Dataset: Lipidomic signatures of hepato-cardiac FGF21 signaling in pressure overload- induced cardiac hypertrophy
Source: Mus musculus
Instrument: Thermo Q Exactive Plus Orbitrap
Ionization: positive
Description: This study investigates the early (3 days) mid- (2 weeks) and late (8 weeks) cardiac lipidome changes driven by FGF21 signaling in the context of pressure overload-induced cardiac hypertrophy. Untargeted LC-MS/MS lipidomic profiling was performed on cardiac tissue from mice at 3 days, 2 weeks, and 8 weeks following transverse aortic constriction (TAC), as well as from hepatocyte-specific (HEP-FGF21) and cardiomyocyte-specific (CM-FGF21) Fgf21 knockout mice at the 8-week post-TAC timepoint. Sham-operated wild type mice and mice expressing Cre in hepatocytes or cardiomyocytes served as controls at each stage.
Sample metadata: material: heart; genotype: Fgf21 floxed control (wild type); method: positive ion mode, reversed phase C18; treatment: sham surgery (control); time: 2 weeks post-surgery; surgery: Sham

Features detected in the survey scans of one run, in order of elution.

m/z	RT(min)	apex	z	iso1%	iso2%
501.4077	0.82	1.0e5	-	-	-
567.3638	0.83	2.8e6	-	-	-
414.3208	0.83	1.6e6	1	23	-
358.2946	0.83	5.3e5	-	-	-
454.3885	0.83	3.3e5	-	-	-
420.3100	0.83	2.4e5	-	-	-
272.2577	0.83	1.3e5	-	-	-
542.3239	0.86	1.3e6	-	-	-
408.3465	0.86	1.3e6	-	-	-
163.0751	0.86	1.1e6	-	-	-
388.2114	0.86	9.2e5	-	-	-
321.2417	0.86	7.6e5	-	-	-
230.2474	0.86	5.5e5	-	-	-
382.2946	0.86	4.5e5	-	-	-
319.2262	0.86	4.4e5	-	-	-
366.2996	0.86	2.5e5	-	-	-
364.2839	0.86	2.0e5	-	-	-
198.1850	0.86	1.8e5	-	-	-
256.2629	0.86	1.7e5	-	-	-
406.3309	0.86	1.3e5	-	-	-
402.3206	0.86	1.0e5	-	-	-
380.3151	0.86	1.0e5	-	-	-
578.0388	0.90	1.1e6	3	98	-
446.3257	0.90	9.2e5	-	-	-
866.5547	0.90	5.9e5	2	100	-
574.3711	0.90	4.0e5	-	-	-
436.3052	0.90	3.4e5	-	-	-
433.7810	0.90	2.9e5	-	-	-
660.4887	0.90	2.2e5	-	-	-
464.3364	0.90	2.0e5	-	-	-
704.5148	0.90	1.6e5	-	-	-
327.2525	0.90	1.3e5	-	-	-
288.2527	0.90	1.2e5	-	-	-
422.3255	0.93	1.5e6	1	28	-
374.3405	0.93	1.3e6	-	-	-
399.2497	0.93	9.5e5	-	-	-
590.3206	0.93	7.3e5	-	-	-
486.3546	0.93	7.0e5	-	-	-
300.3253	0.93	5.2e5	-	-	-
376.3562	0.93	3.5e5	-	-	-
528.4097	0.93	3.4e5	-	-	-
572.4356	0.93	3.3e5	-	-	-
280.2628	0.93	3.3e5	-	-	-
500.3707	0.93	3.2e5	-	-	-
256.2992	0.93	3.2e5	-	-	-
296.2577	0.93	2.9e5	-	-	-
269.2468	0.93	2.7e5	-	-	-
390.3206	0.93	2.6e5	1	21	-
384.3098	0.93	2.2e5	-	-	-
328.2994	0.93	1.6e5	-	-	-
404.3362	0.93	1.1e5	-	-	-
249.1844	0.93	9.7e4	-	-	-
318.3148	0.93	8.3e4	-	-	-
510.2821	0.97	1.2e6	1	25	-
205.0855	0.97	9.1e5	-	-	-
444.3310	0.97	8.6e5	-	-	-
484.3836	0.97	4.6e5	-	-	-
440.3571	0.97	4.1e5	-	-	-
385.2727	0.97	2.2e5	-	-	-
466.3518	0.97	2.1e5	-	-	-
195.1224	0.97	1.8e5	-	-	-
408.3938	0.97	1.6e5	-	-	-
432.3939	0.97	8.0e4	-	-	-
554.2866	1.00	2.2e6	-	-	-
494.3233	1.00	2.0e6	1	23	-
418.3518	1.00	1.6e6	1	21	-
472.3412	1.00	1.6e6	-	-	-
355.2832	1.00	1.1e6	-	-	-
400.3046	1.00	6.7e5	-	-	-
432.3673	1.00	6.3e5	1	24	-
396.3312	1.00	6.1e5	-	-	-
417.3317	1.00	5.2e5	-	-	-
395.2760	1.00	4.8e5	-	-	-
184.0730	1.00	4.1e5	-	-	-
242.2835	1.00	3.9e5	-	-	-
428.3361	1.00	3.5e5	-	-	-
373.2939	1.00	2.8e5	-	-	-
431.3471	1.00	2.5e5	-	-	-
184.0708	1.00	2.5e5	-	-	-
316.3202	1.00	2.1e5	-	-	-
542.4257	1.00	2.0e5	-	-	-
474.4145	1.00	1.9e5	-	-	-
586.4512	1.00	1.7e5	-	-	-
482.4194	1.00	1.5e5	-	-	-
460.3987	1.00	1.4e5	-	-	-
316.2838	1.00	1.2e5	-	-	-
446.3830	1.00	1.0e5	-	-	-
420.3675	1.00	9.7e4	-	-	-
344.3152	1.00	8.2e4	-	-	-
678.4779	1.04	2.2e6	1	40	-
542.3210	1.04	1.5e6	1	32	-
722.5038	1.04	1.3e6	-	-	-
352.3047	1.04	3.5e5	-	-	-
335.2776	1.04	2.3e5	-	-	-
380.3359	1.04	2.0e5	-	-	-
356.2787	1.04	1.8e5	-	-	-
604.2915	1.04	1.5e5	-	-	-
336.3091	1.04	1.3e5	-	-	-
339.2882	1.04	1.1e5	-	-	-
410.3256	1.04	7.8e4	-	-	-
